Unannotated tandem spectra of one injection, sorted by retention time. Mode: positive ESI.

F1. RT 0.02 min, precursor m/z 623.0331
269.9350	5,
287.9453	5,
289.9421	8,
329.9577	6,
331.9538	12,
333.9450	5,
351.9586	11,
353.9513	5,
373.9661	7,
393.9681	20,
413.9755	15,
415.9742	16,
455.9851	21,
457.9786	7,
475.9933	26,
477.9903	40,
478.9755	6,
540.0067	94,
541.0117	10,
558.0169	33,
559.0219	6,
623.0311	100

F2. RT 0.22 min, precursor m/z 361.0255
104.0992	6,
104.9869	5,
156.9315	5,
158.9603	100,
168.9241	6,
168.9584	52,
172.9726	7,
190.9323	5,
198.9741	7,
206.0517	5,
214.0032	5,
221.0196	18,
222.9436	7,
226.9452	23,
227.9890	6,
228.0325	71,
236.9467	9,
240.9566	6,
280.0922	11,
296.0216	17,
296.0683	9

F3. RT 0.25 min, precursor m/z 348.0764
104.0998	15,
118.0829	8,
136.0618	8,
146.9752	11,
147.0744	6,
149.0300	6,
164.0636	6,
168.9128	6,
168.9554	9,
176.9886	7,
184.0663	7,
196.0879	8,
200.1038	7,
203.0545	22,
206.0351	7,
219.0745	6,
220.9744	7,
221.0170	100,
222.0239	8,
228.0397	9,
232.1277	6,
280.0786	12

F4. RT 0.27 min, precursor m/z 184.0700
96.0800	2,
98.9792	75,
104.1003	7,
107.0473	3,
118.0644	2,
119.0415	3,
124.9952	100,
125.9896	3,
136.0655	3,
139.0461	3,
143.0061	4,
166.0590	4,
171.0785	2,
184.0684	50

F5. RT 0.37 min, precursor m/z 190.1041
96.0791	3,
98.0906	52,
99.0954	6,
100.0631	4,
116.0450	3,
116.1021	6,
122.0663	4,
125.0546	4,
128.0620	7,
142.0819	11,
144.0981	100,
152.1138	4,
155.0248	3,
188.1429	5

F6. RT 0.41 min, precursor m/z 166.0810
95.0474	4,
103.0482	75,
104.0525	14,
106.0633	4,
107.0409	5,
118.0590	5,
119.0347	6,
120.0538	17,
120.0766	100,
121.0373	4,
121.0799	18,
139.0998	4,
141.9641	4,
151.0309	4

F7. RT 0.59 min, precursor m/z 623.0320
287.9471	5,
289.9430	7,
290.9200	5,
311.9456	5,
331.9514	14,
351.9575	10,
353.9562	6,
373.9608	6,
393.9709	27,
395.9596	5,
413.9765	19,
415.9735	14,
455.9879	27,
457.9778	8,
475.9922	24,
477.9865	38,
478.9942	5,
494.0012	5,
540.0067	100,
541.0082	14,
558.0159	35,
623.0328	93

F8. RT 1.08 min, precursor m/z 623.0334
269.9389	5,
287.9453	7,
289.9416	7,
291.9359	5,
331.9528	12,
351.9583	10,
353.9540	5,
393.9716	29,
395.9698	5,
411.9774	5,
413.9767	16,
415.9707	15,
455.9887	21,
457.9823	8,
475.9933	28,
477.9887	43,
478.9770	5,
540.0061	99,
541.0059	13,
558.0152	38,
559.0162	6,
623.0316	100

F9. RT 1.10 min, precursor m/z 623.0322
125.9867	5,
287.9470	5,
289.9388	6,
291.9373	4,
331.9527	12,
333.9463	7,
351.9605	11,
353.9541	7,
373.9637	5,
393.9718	28,
395.9628	5,
413.9777	19,
415.9717	17,
416.9572	4,
455.9881	22,
457.9789	8,
475.9933	27,
477.9862	41,
540.0073	100,
541.0112	15,
558.0158	36,
623.0320	98

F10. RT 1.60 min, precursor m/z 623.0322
287.9461	6,
289.9435	9,
290.9260	6,
291.9394	7,
329.9574	6,
331.9556	14,
351.9587	12,
353.9519	5,
373.9642	6,
393.9695	28,
395.9655	5,
413.9788	16,
415.9721	20,
455.9878	23,
457.9873	7,
475.9943	24,
477.9875	37,
478.9774	6,
540.0054	100,
541.0133	11,
558.0182	30,
623.0320	82

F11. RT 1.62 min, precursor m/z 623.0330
125.9856	6,
287.9426	7,
289.9427	8,
290.9275	6,
329.9591	5,
331.9548	13,
333.9498	5,
351.9571	9,
373.9627	6,
393.9699	24,
395.9692	6,
413.9760	14,
415.9719	12,
455.9883	19,
457.9788	8,
475.9933	24,
477.9881	35,
478.9889	6,
540.0074	100,
541.0109	11,
558.0165	33,
623.0327	79

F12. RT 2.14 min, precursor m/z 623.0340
269.9348	5,
289.9448	8,
290.9248	5,
291.9388	5,
329.9585	6,
331.9536	14,
351.9582	9,
353.9567	6,
373.9623	4,
393.9714	26,
395.9668	6,
413.9794	17,
415.9721	17,
455.9869	22,
457.9844	6,
475.9935	25,
477.9901	40,
478.9820	6,
540.0055	100,
541.0089	13,
558.0173	40,
623.0320	82

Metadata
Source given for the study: animalia
MS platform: maXis
Preparation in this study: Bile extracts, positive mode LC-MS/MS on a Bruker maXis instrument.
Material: bile
Method: positive mode LC-MS/MS, maXis
Study: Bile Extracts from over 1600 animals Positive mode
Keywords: Bile Acids, Animals, Bile Salts
